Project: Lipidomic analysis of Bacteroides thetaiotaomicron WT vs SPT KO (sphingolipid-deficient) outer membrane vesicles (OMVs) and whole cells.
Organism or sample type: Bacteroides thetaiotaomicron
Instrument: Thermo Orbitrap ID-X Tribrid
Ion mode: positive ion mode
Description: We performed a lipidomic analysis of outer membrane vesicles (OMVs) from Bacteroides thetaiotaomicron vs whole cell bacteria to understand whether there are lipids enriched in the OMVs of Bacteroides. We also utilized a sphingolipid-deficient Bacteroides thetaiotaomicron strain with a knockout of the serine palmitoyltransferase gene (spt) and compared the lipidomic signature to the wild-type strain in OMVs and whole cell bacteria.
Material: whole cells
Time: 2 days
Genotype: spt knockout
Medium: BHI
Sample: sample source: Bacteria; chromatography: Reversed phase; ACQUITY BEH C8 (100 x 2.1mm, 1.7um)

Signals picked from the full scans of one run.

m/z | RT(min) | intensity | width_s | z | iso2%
246.181 | 0.42 | 2.8e7 | 2 | 1 | -
229.155 | 0.42 | 2.5e6 | 2 | - | -
365.222 | 0.42 | 6.6e5 | 2 | - | -
302.207 | 0.42 | 5.6e5 | 2 | - | -
289.223 | 0.42 | 3.7e5 | 2 | - | -
226.952 | 0.44 | 1.7e7 | 2 | - | -
444.930 | 0.44 | 1.2e7 | 1 | - | -
290.145 | 0.44 | 1.1e7 | 2 | - | -
240.967 | 0.44 | 1.1e7 | 2 | - | -
430.914 | 0.44 | 1.1e7 | 1 | - | -
648.892 | 0.44 | 8.9e6 | 1 | - | -
362.926 | 0.44 | 6.9e6 | 1 | - | -
376.942 | 0.44 | 6.8e6 | 1 | - | -
458.945 | 0.44 | 5.7e6 | 1 | - | -
242.925 | 0.44 | 3.4e6 | 2 | - | -
446.888 | 0.44 | 1.8e6 | 1 | - | -
268.163 | 0.44 | 5.0e6 | 2 | - | -
230.938 | 0.44 | 3.2e6 | 1 | - | -
216.923 | 0.44 | 1.8e6 | 1 | - | -
232.897 | 0.44 | 1.4e6 | 1 | - | -
232.935 | 0.44 | 1.0e6 | 1 | - | -
382.767 | 0.45 | 7.2e5 | 1 | - | -
440.726 | 0.45 | 6.8e5 | 1 | - | -
566.672 | 0.45 | 6.2e5 | 1 | - | -
498.684 | 0.45 | 5.6e5 | 1 | - | -
266.850 | 0.45 | 5.3e5 | 1 | - | -
450.754 | 0.45 | 5.1e5 | 1 | - | -
442.723 | 0.45 | 5.0e5 | 1 | - | -
508.713 | 0.45 | 5.0e5 | 1 | - | -
380.770 | 0.45 | 4.7e5 | 1 | - | -
510.710 | 0.45 | 4.6e5 | 1 | - | -
264.853 | 0.45 | 4.3e5 | 1 | - | -
256.821 | 0.46 | 3.6e6 | 2 | - | -
254.824 | 0.46 | 2.8e6 | 2 | - | -
258.818 | 0.46 | 1.9e6 | 2 | - | -
777.488 | 0.46 | 1.9e6 | 1 | - | -
772.532 | 0.46 | 1.8e6 | 1 | - | -
767.577 | 0.46 | 1.7e6 | 2 | - | -
372.738 | 0.46 | 1.6e6 | 2 | - | -
775.491 | 0.46 | 1.6e6 | 1 | - | -
765.580 | 0.46 | 1.5e6 | 2 | - | -
770.535 | 0.46 | 1.4e6 | 2 | - | -
762.622 | 0.46 | 1.4e6 | 2 | - | -
779.485 | 0.46 | 1.4e6 | 1 | - | -
774.530 | 0.46 | 1.4e6 | 1 | - | -
769.574 | 0.46 | 1.4e6 | 2 | - | -
760.625 | 0.46 | 1.2e6 | 2 | - | -
764.619 | 0.46 | 1.0e6 | 2 | - | -
840.402 | 0.46 | 9.3e5 | 1 | - | -
781.482 | 0.46 | 8.4e5 | 1 | - | -
776.526 | 0.46 | 8.1e5 | 1 | - | -
768.538 | 0.46 | 8.0e5 | 1 | - | -
763.583 | 0.46 | 7.9e5 | 2 | - | -
773.494 | 0.46 | 7.7e5 | 1 | - | -
842.399 | 0.46 | 7.6e5 | 1 | - | -
788.506 | 0.46 | 7.2e5 | 1 | - | -
771.571 | 0.46 | 7.0e5 | 2 | - | -
793.462 | 0.46 | 6.9e5 | 1 | - | -
902.354 | 0.46 | 6.7e5 | 1 | - | -
791.464 | 0.46 | 6.1e5 | 1 | - | -
198.862 | 0.46 | 6.0e5 | 2 | - | -
795.458 | 0.46 | 6.0e5 | 1 | - | -
758.628 | 0.46 | 5.8e5 | 2 | - | -
376.732 | 0.46 | 5.7e5 | 2 | - | -
790.503 | 0.46 | 5.4e5 | 1 | - | -
783.551 | 0.46 | 5.3e5 | 1 | - | -
786.509 | 0.46 | 5.1e5 | 1 | - | -
785.548 | 0.46 | 4.7e5 | 1 | - | -
753.672 | 0.46 | 4.4e5 | 2 | - | -
844.396 | 0.46 | 4.3e5 | 1 | - | -
778.596 | 0.46 | 4.2e5 | 1 | - | -
781.554 | 0.46 | 4.1e5 | 1 | - | -
778.523 | 0.46 | 4.0e5 | 1 | - | -
783.479 | 0.46 | 4.0e5 | 1 | - | -
856.376 | 0.46 | 4.0e5 | 1 | - | -
916.331 | 0.46 | 3.9e5 | 2 | - | -
456.720 | 0.46 | 3.8e5 | 2 | - | -
858.373 | 0.46 | 3.6e5 | 1 | - | -
757.666 | 0.46 | 9.6e5 | 2 | - | -
755.669 | 0.46 | 8.8e5 | 2 | - | -
759.663 | 0.46 | 8.2e5 | 2 | - | -
752.711 | 0.46 | 6.1e5 | 2 | - | -
766.616 | 0.46 | 5.6e5 | 2 | - | -
750.714 | 0.46 | 4.8e5 | 2 | - | -
258.181 | 0.48 | 2.7e6 | 2 | 1 | -
235.119 | 0.48 | 4.4e5 | 2 | - | -
268.104 | 0.55 | 2.6e6 | 3 | 1 | 1
246.206 | 0.63 | 7.7e6 | 2 | 1 | -
278.233 | 0.63 | 4.7e6 | 2 | 1 | -
476.307 | 0.63 | 3.8e6 | 2 | 1 | -
432.280 | 0.63 | 3.0e6 | 1 | 1 | -
504.265 | 0.63 | 2.9e6 | 1 | 1 | 2
239.149 | 0.63 | 2.8e6 | 1 | 1 | -
548.291 | 0.63 | 2.7e6 | 1 | 1 | -
261.131 | 0.63 | 2.1e6 | 1 | 1 | -
460.239 | 0.63 | 1.9e6 | 1 | 1 | -
407.269 | 0.63 | 1.8e6 | 2 | 1 | 4
416.213 | 0.63 | 1.5e6 | 1 | 1 | -
264.217 | 0.63 | 1.5e6 | 1 | 1 | -
534.312 | 0.63 | 1.0e6 | 2 | - | -
